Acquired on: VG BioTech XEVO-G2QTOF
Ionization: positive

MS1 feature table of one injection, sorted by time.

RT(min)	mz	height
5.56	628.279	3.2e2
5.57	317.171	5.4e2
5.57	451.245	4.3e2
5.57	1105.489	3.9e2
5.57	1185.435	4.6e2
5.57	639.177	4.3e2
5.57	487.259	5.8e2
5.57	469.253	3.4e2
5.57	1166.418	4.5e2
5.57	107.085	4.4e2
5.57	1103.457	4.4e2
5.58	1184.432	5.0e2
5.58	1205.483	3.6e2
5.58	1085.494	7.8e2
5.58	618.250	5.4e2
5.58	151.075	5.1e2
5.58	1087.484	3.9e2
5.58	1152.968	3.3e2
5.58	431.219	7.6e2
5.58	299.165	7.1e2
5.58	171.092	5.6e2
5.58	124.083	3.8e2
5.58	398.135	3.5e2
5.58	1104.493	7.9e2
5.58	586.226	6.0e2
5.58	1086.475	5.8e2
5.58	1122.537	4.3e2
5.59	1201.943	4.0e2
5.59	281.152	3.4e2
5.59	126.100	5.5e2
5.59	450.228	4.3e2
5.59	1165.394	3.6e2
5.59	547.215	7.1e2
5.59	1123.509	6.4e2
5.59	1103.526	4.1e2
5.59	469.263	3.2e2
5.59	1185.436	3.5e2
5.60	1123.479	5.8e2
5.60	1086.463	4.9e2
5.60	299.166	4.5e2
5.60	619.262	3.1e2
5.60	317.169	5.2e2
5.60	1183.457	4.6e2
5.60	171.088	3.8e2
5.60	299.160	5.9e2
5.60	1085.491	5.2e2
5.60	1165.419	3.7e2
5.61	529.188	3.6e2
5.61	586.214	4.1e2
5.61	618.243	3.6e2
5.61	567.211	3.3e2
5.62	397.131	8.4e2
5.62	565.199	8.2e2
5.62	468.243	3.9e2
5.62	639.186	5.9e2
5.62	486.247	3.9e2
5.63	467.252	4.1e2
5.63	1121.523	3.2e2
5.63	449.229	6.9e2
5.64	111.022	7.5e2
5.64	405.284	3.5e2
5.64	158.963	7.4e2
5.64	595.251	6.7e2
5.64	595.220	4.6e2
5.65	423.293	5.2e2
5.65	169.973	3.3e2
5.65	483.317	3.1e2
5.66	483.307	3.7e2
5.66	112.017	4.8e2
5.66	584.246	3.1e2
5.66	425.305	4.4e2
5.67	584.207	4.0e2
5.67	406.206	5.9e2
5.67	576.297	5.1e2
5.67	277.217	4.3e2
5.67	130.965	3.1e2
5.68	110.020	4.9e2
5.68	721.350	5.6e2
5.68	595.252	4.0e2
5.68	583.211	3.8e2
5.68	485.239	3.6e2
5.68	584.227	3.1e2
5.69	583.229	4.4e2
5.69	325.115	3.9e2
5.70	139.110	3.7e2
5.70	433.344	4.1e2
5.70	365.144	4.0e2
5.70	169.980	3.4e2
5.71	130.968	3.4e2
5.71	520.303	5.5e2
5.71	520.295	7.0e2
5.71	548.322	5.7e2
5.71	535.241	4.6e2
5.71	415.324	4.0e2
5.71	595.383	4.8e2
5.72	767.385	4.0e2
5.72	423.287	6.9e2
5.72	535.227	3.3e2
5.72	442.313	3.1e2
5.74	123.080	7.9e2
5.74	451.251	4.2e2
5.74	130.967	3.2e2
5.75	170.090	6.0e2
5.75	158.968	4.0e2
5.76	451.247	3.7e2
5.76	470.269	4.6e2
5.76	128.950	3.5e2
5.77	568.235	4.7e2
5.77	123.083	4.7e2
5.77	441.298	4.5e2
5.77	470.249	3.4e2
5.77	590.276	3.5e2
5.77	451.243	4.2e2
5.78	169.979	3.4e2
5.79	169.976	3.3e2
5.80	112.018	5.4e2
5.80	439.283	4.6e2
5.81	533.222	5.5e2
5.81	532.212	6.6e2
5.82	158.960	5.1e2
5.82	533.199	3.6e2
5.82	630.282	3.6e2
5.83	283.169	8.2e2
5.83	1091.490	3.6e2
5.83	452.245	3.4e2
5.83	265.157	3.1e2
5.83	1153.449	4.3e2
5.83	171.103	4.3e2
5.83	1055.502	4.2e2
5.83	1153.494	3.4e2
5.83	1133.502	5.0e2
5.83	551.233	4.9e2
5.83	1073.552	4.4e2
5.84	1115.444	4.3e2
5.84	1152.487	7.1e2
5.84	171.096	5.7e2
5.84	551.222	5.6e2
5.84	1134.415	5.6e2
5.84	265.164	4.2e2
5.84	434.248	4.1e2
5.84	1018.470	6.4e2
5.84	736.321	3.9e2
5.84	612.277	3.0e2
5.85	1091.538	7.8e2
5.85	551.213	5.1e2
5.85	416.237	5.0e2
5.85	570.252	4.7e2
5.85	1116.441	4.3e2
5.85	937.497	4.2e2
5.85	397.215	3.6e2
5.85	265.159	8.3e2
5.85	434.240	7.0e2
5.85	1017.443	5.7e2
5.85	1115.421	5.7e2
5.85	382.133	4.2e2
5.85	974.525	4.0e2
5.85	1097.430	6.7e2
5.85	1074.488	5.4e2
5.85	471.272	4.2e2
5.85	612.287	3.9e2
5.85	171.089	4.7e2
5.85	983.380	3.3e2
5.85	1092.505	7.9e2
5.85	1153.434	7.0e2
5.85	1098.432	3.7e2
5.85	955.503	3.1e2
5.86	1169.970	6.4e2
5.86	1173.433	4.3e2
5.86	1135.437	7.5e2
5.86	973.528	7.2e2
5.86	736.298	4.4e2
5.86	999.457	4.2e2
5.86	919.505	3.8e2
5.86	513.193	6.6e2
5.86	1018.483	5.9e2
5.86	956.509	3.1e2
5.86	265.161	7.5e2
5.86	382.132	4.8e2
5.86	1413.602	4.2e2
5.86	1037.504	4.1e2
5.86	955.532	3.8e2
5.86	434.225	3.3e2
5.86	1056.488	3.2e2
5.87	151.074	6.6e2
5.87	171.086	5.3e2
5.87	1115.461	4.3e2
5.87	612.273	4.2e2
5.87	95.088	3.1e2
5.87	302.182	3.9e2
5.87	602.283	3.5e2
5.87	532.334	3.2e2
5.87	965.367	3.1e2
5.87	1462.092	3.1e2
5.87	1169.991	5.7e2
5.87	1404.084	3.7e2
5.87	1160.455	3.6e2
5.87	973.541	6.7e2
5.87	612.280	5.0e2
5.88	1055.461	4.8e2
5.88	1115.431	4.6e2
